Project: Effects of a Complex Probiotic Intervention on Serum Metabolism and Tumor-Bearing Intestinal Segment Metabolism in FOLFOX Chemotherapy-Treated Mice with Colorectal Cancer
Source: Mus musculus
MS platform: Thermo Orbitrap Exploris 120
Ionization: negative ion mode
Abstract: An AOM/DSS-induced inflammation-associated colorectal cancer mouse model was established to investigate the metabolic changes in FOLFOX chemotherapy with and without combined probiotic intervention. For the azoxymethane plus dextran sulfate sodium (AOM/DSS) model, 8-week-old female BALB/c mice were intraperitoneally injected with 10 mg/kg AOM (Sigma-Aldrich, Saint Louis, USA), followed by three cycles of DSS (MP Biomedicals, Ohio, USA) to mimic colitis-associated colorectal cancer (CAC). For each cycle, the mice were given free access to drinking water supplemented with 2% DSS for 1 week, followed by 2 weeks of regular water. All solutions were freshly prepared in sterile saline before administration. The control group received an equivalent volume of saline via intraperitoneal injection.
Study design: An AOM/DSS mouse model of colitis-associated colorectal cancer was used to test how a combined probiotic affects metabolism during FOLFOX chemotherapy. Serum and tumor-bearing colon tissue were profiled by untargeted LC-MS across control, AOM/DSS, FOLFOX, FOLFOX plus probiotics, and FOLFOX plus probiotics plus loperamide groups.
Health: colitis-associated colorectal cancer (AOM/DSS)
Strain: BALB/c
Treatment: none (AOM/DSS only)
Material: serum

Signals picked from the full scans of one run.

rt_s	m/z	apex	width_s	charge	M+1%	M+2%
67	301.020	3.8e5	3	-	-	-
67	424.196	3.7e5	6	1	28	-
67	898.538	2.7e5	11	-	-	-
67	316.993	2.1e5	3	-	-	-
67	223.081	1.4e5	4	-	-	-
67	118.969	1.4e5	3	-	-	-
67	237.123	1.2e5	15	-	-	-
67	907.534	7.2e4	5	-	-	-
67	361.201	1.7e6	8	1	27	-
67	108.901	1.5e6	3	-	-	-
67	119.946	1.1e6	5	-	-	-
67	123.902	6.7e5	7	-	-	-
67	200.056	5.1e5	5	-	-	-
67	605.269	4.1e5	3	1	35	-
67	121.944	3.8e5	4	-	-	-
67	236.092	3.2e5	7	-	-	-
67	135.920	2.9e5	5	-	-	-
67	125.900	2.8e5	8	-	-	-
67	209.948	2.3e5	7	-	-	-
67	452.277	2.0e5	7	-	-	-
67	110.024	2.0e5	4	-	-	-
67	300.747	2.0e5	3	-	-	-
67	192.958	1.7e5	4	-	-	-
67	367.044	1.7e5	3	-	-	-
67	114.936	1.7e5	4	-	-	-
67	339.253	1.2e5	10	-	-	-
67	867.548	1.0e5	12	-	-	-
67	137.917	1.0e5	3	-	-	-
67	485.089	9.0e4	3	-	-	-
67	432.222	8.8e4	7	-	-	-
67	552.308	8.8e4	11	-	-	-
67	345.154	8.2e4	4	-	-	-
67	751.545	8.2e4	12	-	-	-
67	862.549	7.9e4	11	-	-	-
67	248.972	7.9e4	7	-	-	-
67	206.020	7.1e4	5	-	-	-
68	110.898	1.7e6	3	-	-	-
68	311.222	1.6e6	11	1	22	-
68	199.037	9.3e5	5	1	8	31
68	369.227	8.7e5	9	-	-	-
68	183.006	6.0e5	10	-	-	-
68	226.011	4.5e5	10	-	-	-
68	369.059	3.5e5	3	-	-	-
68	397.177	2.7e5	7	1	29	-
68	215.020	2.6e5	6	-	-	-
68	850.486	2.4e5	4	1	34	81
68	152.883	2.1e5	3	-	-	-
68	866.462	1.9e5	5	-	-	-
68	150.886	1.9e5	4	-	-	-
68	878.516	1.8e5	4	1	68	106
68	166.860	1.7e5	3	-	-	-
68	894.492	1.7e5	3	-	-	-
68	168.857	1.7e5	3	-	-	-
68	182.834	1.6e5	3	-	-	-
68	868.556	1.6e5	9	1	56	79
68	211.001	1.5e5	11	-	-	-
68	867.609	1.5e5	5	-	-	-
68	316.722	1.5e5	3	-	-	-
68	261.054	1.4e5	5	-	-	-
68	244.058	1.4e5	3	-	-	-
68	171.888	1.3e5	3	-	-	-
68	284.774	1.3e5	3	-	-	-
68	226.815	1.2e5	3	-	-	-
68	302.745	1.1e5	3	-	-	-
68	806.543	1.1e5	3	-	-	-
68	337.118	1.1e5	10	-	-	-
68	160.024	9.9e4	10	-	-	-
68	173.885	9.9e4	3	-	-	-
68	403.188	9.6e4	5	-	-	-
68	169.833	8.9e4	7	-	-	-
68	488.090	8.1e4	4	-	-	-
68	398.103	7.8e4	4	-	-	-
68	282.777	7.4e4	3	-	-	-
68	577.300	7.2e4	10	-	-	-
68	258.054	7.1e4	4	-	-	-
68	182.003	7.1e4	3	-	-	-
68	804.588	6.7e4	4	-	-	-
68	140.035	6.3e4	3	-	-	-
69	820.560	1.8e6	6	1	54	45
69	794.541	1.4e6	6	1	39	37
69	134.894	1.4e6	11	-	-	-
69	816.529	8.9e5	7	1	45	-
69	844.558	7.0e5	6	-	-	-
69	427.260	6.8e5	5	1	29	33
69	227.043	5.2e5	11	-	-	-
69	818.538	4.9e5	6	-	-	-
69	226.996	4.9e5	12	-	-	-
69	222.025	4.9e5	5	-	-	-
69	840.528	4.5e5	6	1	53	49
69	405.203	3.9e5	15	1	21	-
69	163.840	3.8e5	11	-	-	-
69	846.564	2.9e5	5	-	-	-
69	112.895	2.8e5	8	-	-	-
69	212.032	2.7e5	12	-	-	-
69	146.866	2.2e5	10	-	-	-
69	233.024	1.8e5	11	-	-	-
69	413.245	1.6e5	8	-	-	-
69	228.993	1.5e5	14	-	-	-
69	768.528	1.5e5	8	-	-	-
69	737.534	1.5e5	5	-	-	-
69	193.038	1.5e5	17	-	-	-
69	213.003	1.3e5	5	-	-	-
69	182.929	1.2e5	3	-	-	-
69	299.185	1.1e5	8	-	-	-
69	347.083	1.1e5	4	-	-	-
69	79.957	1.1e5	3	-	-	-
69	127.897	1.0e5	7	-	-	-
69	811.548	9.7e4	4	-	-	-
69	182.949	9.7e4	3	-	-	-
69	171.040	9.6e4	7	-	-	-
69	896.488	9.0e4	3	-	-	-
69	508.339	9.0e4	6	-	-	-
69	212.998	7.8e4	3	-	-	-
69	88.059	7.6e4	3	-	-	-
69	128.892	6.8e4	3	-	-	-
69	231.027	5.3e5	14	-	-	-
69	96.922	5.1e5	5	-	-	-
69	136.891	4.1e5	11	-	-	-
69	307.083	3.9e5	3	-	-	-
69	335.077	2.4e5	4	-	-	-
69	144.869	2.3e5	9	-	-	-
69	162.842	1.7e5	9	-	-	-
69	229.040	1.6e5	11	-	-	-
69	164.839	1.6e5	10	-	-	-
69	401.099	1.6e5	2	-	-	-
69	281.014	1.5e5	7	-	-	-
69	135.894	1.4e5	14	-	-	-
69	391.069	1.0e5	5	-	-	-
69	214.029	9.6e4	3	-	-	-
69	166.835	9.2e4	5	-	-	-
69	217.017	8.1e4	4	-	-	-
69	210.017	7.9e4	5	-	-	-
70	257.077	4.0e5	5	-	-	-
70	253.018	2.9e5	4	-	-	-
71	97.965	1.6e5	10	-	-	-
71	208.985	1.3e5	11	-	-	-
72	463.986	1.2e5	8	-	-	-
72	848.012	1.0e5	5	-	-	-
73	873.338	4.4e5	23	1	24	-
73	498.324	3.0e5	13	-	-	-
73	785.666	2.4e5	12	-	-	-
73	659.329	2.1e5	17	-	-	-
73	1017.006	2.0e5	7	-	-	-
73	819.668	1.8e5	21	-	-	-
73	781.006	1.7e5	13	-	-	-
73	676.331	1.6e5	28	-	-	-
73	1026.015	1.4e5	10	-	-	-
73	820.336	1.4e5	9	-	-	-
73	1024.020	1.2e5	13	-	-	-
73	696.325	1.1e5	5	-	-	-
73	838.003	1.1e6	30	-	-	-
73	837.337	7.5e5	30	1	24	-
73	308.072	7.1e5	5	-	-	-
73	245.077	6.0e5	6	-	-	-
73	498.989	3.4e5	14	-	-	-
73	497.658	2.7e5	10	-	-	-
73	692.668	2.3e5	23	-	-	-
73	229.011	2.3e5	15	-	-	-
73	981.673	2.2e5	29	-	-	-
73	876.001	2.2e5	24	-	-	-
73	517.322	1.9e5	27	-	-	-
73	355.983	1.9e5	13	-	-	-
73	553.323	1.8e5	20	-	-	-
73	1050.347	1.7e5	23	-	-	-
73	170.022	1.7e5	33	-	-	-
73	839.662	1.7e5	30	-	-	-
73	409.984	1.6e5	19	-	-	-
73	551.326	1.5e5	19	-	-	-
73	500.986	1.5e5	6	-	-	-
73	587.993	1.4e5	14	-	-	-
73	692.001	1.4e5	28	-	-	-
73	840.329	1.4e5	5	-	-	-
73	208.934	1.4e5	9	-	-	-
73	1062.023	1.3e5	5	-	-	-
73	428.984	1.2e5	5	-	-	-
73	876.668	1.2e5	13	-	-	-
73	589.324	1.2e5	16	-	-	-
73	331.478	1.1e5	9	-	-	-
73	357.980	1.1e5	7	-	-	-
73	846.681	1.1e5	5	-	-	-
73	1055.664	1.1e5	4	-	-	-
74	836.673	6.8e5	20	1	30	-
74	840.000	6.2e5	29	1	27	25
74	148.028	4.4e5	5	-	-	-
74	801.337	3.0e5	8	-	-	-
74	499.654	2.9e5	13	-	-	-
74	515.991	2.3e5	16	-	-	-
74	552.658	2.3e5	7	-	-	-
74	1052.344	2.0e5	31	-	-	-
74	551.992	2.0e5	22	-	-	-
74	841.332	1.8e5	17	-	-	-
74	515.325	1.7e5	12	-	-	-
74	980.342	1.7e5	29	-	-	-
74	765.335	1.6e5	21	-	-	-
74	1049.682	1.5e5	5	-	-	-
74	870.010	1.5e5	5	-	-	-
74	150.025	1.5e5	5	-	-	-
74	354.984	1.5e5	15	-	-	-
74	642.993	1.5e5	21	-	-	-
74	604.995	1.4e5	16	-	-	-
